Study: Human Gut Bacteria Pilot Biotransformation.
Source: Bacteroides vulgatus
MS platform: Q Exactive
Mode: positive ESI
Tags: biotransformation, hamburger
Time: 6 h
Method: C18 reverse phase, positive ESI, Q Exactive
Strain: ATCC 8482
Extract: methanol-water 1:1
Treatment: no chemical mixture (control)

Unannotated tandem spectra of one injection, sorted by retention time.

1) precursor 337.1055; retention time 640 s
337.1053 100 | 70.0660 14 | 319.3116 8 | 119.0701 4 | 84.0812 4 | 172.8394 4 | 117.0087 4.
